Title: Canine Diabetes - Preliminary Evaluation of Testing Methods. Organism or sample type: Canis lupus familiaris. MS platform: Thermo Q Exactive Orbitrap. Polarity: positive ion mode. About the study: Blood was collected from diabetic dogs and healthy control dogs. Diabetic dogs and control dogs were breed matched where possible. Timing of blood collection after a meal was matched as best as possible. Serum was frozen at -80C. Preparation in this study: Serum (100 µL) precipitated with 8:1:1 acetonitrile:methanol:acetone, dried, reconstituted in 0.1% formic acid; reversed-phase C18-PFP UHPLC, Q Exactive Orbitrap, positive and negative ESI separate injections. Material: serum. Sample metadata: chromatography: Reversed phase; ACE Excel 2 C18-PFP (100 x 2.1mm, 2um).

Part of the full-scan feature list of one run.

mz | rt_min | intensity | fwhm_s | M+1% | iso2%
79.0177 | 10.02 | 1.8e5 | 1 | - | -
498.2874 | 10.02 | 1.1e6 | 3 | 31 | 8
377.1847 | 10.02 | 2.1e5 | 2 | 28 | -
90.5067 | 10.03 | 3.6e5 | 3 | - | -
169.1218 | 10.03 | 2.2e5 | 36 | - | -
89.5066 | 10.03 | 1.2e6 | 1 | - | -
554.2444 | 10.03 | 3.8e5 | 3 | 32 | 10
83.5168 | 10.03 | 2.0e5 | 3 | - | -
216.1952 | 10.03 | 2.4e5 | 2 | 17 | -
82.0220 | 10.04 | 6.1e5 | 2 | - | -
265.0810 | 10.04 | 3.9e5 | 3 | 13 | -
223.1686 | 10.05 | 3.0e5 | 5 | 17 | -
263.1610 | 10.05 | 2.0e5 | 3 | 21 | -
90.5067 | 10.05 | 4.2e5 | 3 | - | -
83.5168 | 10.05 | 2.1e5 | 1 | - | -
103.0365 | 10.06 | 2.7e5 | 199 | - | -
102.0051 | 10.06 | 2.6e5 | 3 | - | -
91.5044 | 10.06 | 1.7e5 | 5 | - | -
349.2574 | 10.06 | 1.6e5 | 2 | 18 | -
83.5168 | 10.07 | 2.1e5 | 1 | - | -
237.1091 | 10.07 | 2.0e5 | 3 | - | -
79.0178 | 10.08 | 1.9e5 | 3 | - | -
90.5067 | 10.08 | 4.1e5 | 1 | - | -
82.0221 | 10.09 | 6.1e5 | 4 | - | -
82.5371 | 10.09 | 3.1e5 | 3 | - | -
103.0314 | 10.10 | 4.6e5 | 124 | - | -
195.1375 | 10.10 | 4.1e5 | 2 | 13 | -
89.5066 | 10.10 | 1.3e6 | 1 | - | -
190.0801 | 10.10 | 1.9e5 | 2 | 16 | -
83.5168 | 10.11 | 2.3e5 | 3 | - | -
90.5067 | 10.12 | 4.4e5 | 4 | - | -
91.5044 | 10.13 | 1.9e5 | 4 | - | -
102.0065 | 10.14 | 3.2e5 | 6 | - | -
83.5168 | 10.14 | 2.2e5 | 2 | - | -
95.0438 | 10.15 | 3.1e5 | 11 | - | -
82.0221 | 10.15 | 5.8e5 | 2 | - | -
213.1456 | 10.16 | 1.3e6 | 2 | 11 | -
83.5168 | 10.16 | 2.3e5 | 1 | - | -
191.1637 | 10.17 | 8.7e5 | 2 | 10 | -
92.5223 | 10.17 | 3.4e5 | 10 | - | -
311.1456 | 10.17 | 1.9e5 | 3 | - | -
209.1166 | 10.17 | 5.0e5 | 2 | 13 | -
90.5067 | 10.17 | 4.9e5 | 5 | - | -
83.5168 | 10.18 | 2.2e5 | 1 | - | -
82.0221 | 10.18 | 6.1e5 | 4 | - | -
347.2295 | 10.18 | 2.4e5 | 2 | 23 | -
82.5370 | 10.19 | 2.7e5 | 2 | - | -
79.0177 | 10.19 | 1.9e5 | 1 | - | -
91.5044 | 10.20 | 1.9e5 | 3 | - | -
102.0065 | 10.20 | 2.9e5 | 9 | - | -
549.0495 | 10.21 | 4.0e5 | 2 | 31 | 15
82.5371 | 10.21 | 3.2e5 | 1 | - | -
308.2210 | 10.22 | 3.0e5 | 2 | 24 | -
83.5168 | 10.22 | 2.2e5 | 2 | - | -
82.5370 | 10.23 | 2.8e5 | 1 | - | -
91.5044 | 10.23 | 2.0e5 | 2 | - | -
95.0437 | 10.23 | 2.8e5 | 9 | - | -
349.2573 | 10.24 | 1.7e5 | 2 | 22 | -
89.5066 | 10.24 | 1.2e6 | 2 | - | -
83.5168 | 10.24 | 2.3e5 | 4 | - | -
92.5223 | 10.25 | 3.3e5 | 26 | - | -
82.5371 | 10.25 | 2.9e5 | 3 | - | -
70.0124 | 10.26 | 7.5e5 | 18 | - | -
82.0221 | 10.26 | 6.1e5 | 6 | - | -
99.0138 | 10.26 | 1.8e5 | 4 | - | -
90.5067 | 10.27 | 4.4e5 | 3 | - | -
79.0178 | 10.28 | 1.9e5 | 3 | - | -
91.5044 | 10.28 | 1.9e5 | 2 | - | -
99.0137 | 10.29 | 1.8e5 | 3 | - | -
90.5067 | 10.29 | 5.3e5 | 1 | - | -
221.0914 | 10.29 | 2.1e5 | 2 | - | -
91.5044 | 10.30 | 2.2e5 | 2 | - | -
102.0074 | 10.31 | 2.9e5 | 1 | - | -
79.0177 | 10.31 | 1.6e5 | 1 | - | -
83.5168 | 10.32 | 2.1e5 | 1 | - | -
89.5066 | 10.33 | 1.3e6 | 3 | - | -
216.6059 | 10.33 | 8.7e5 | 2 | 28 | -
79.0177 | 10.33 | 1.9e5 | 2 | - | -
335.2205 | 10.33 | 1.1e6 | 2 | 24 | -
393.2234 | 10.33 | 2.1e5 | 2 | 21 | -
225.6110 | 10.33 | 1.9e5 | 2 | 35 | -
353.2311 | 10.34 | 1.0e6 | 2 | 22 | 4
317.2101 | 10.34 | 3.6e5 | 2 | 19 | -
84.0637 | 10.34 | 3.2e5 | 12 | - | -
388.2681 | 10.34 | 2.8e5 | 2 | 22 | -
500.3782 | 10.34 | 2.0e5 | 5 | - | -
209.1166 | 10.34 | 1.7e5 | 2 | - | -
82.5371 | 10.35 | 2.8e5 | 5 | - | -
102.0610 | 10.35 | 3.2e5 | 14 | - | -
91.5044 | 10.36 | 2.0e5 | 4 | - | -
79.0177 | 10.36 | 1.7e5 | 1 | - | -
79.0177 | 10.37 | 1.7e5 | 3 | - | -
208.0388 | 10.38 | 6.5e5 | 288 | - | -
90.5067 | 10.38 | 5.5e5 | 5 | - | -
89.5066 | 10.38 | 1.2e6 | 1 | - | -
89.0080 | 10.38 | 1.9e5 | 5 | - | -
387.2726 | 10.38 | 1.7e5 | 2 | 25 | -
291.2157 | 10.38 | 2.1e5 | 4 | 21 | -
427.2655 | 10.38 | 2.0e5 | 2 | 21 | -
102.0068 | 10.39 | 2.5e5 | 1 | - | -
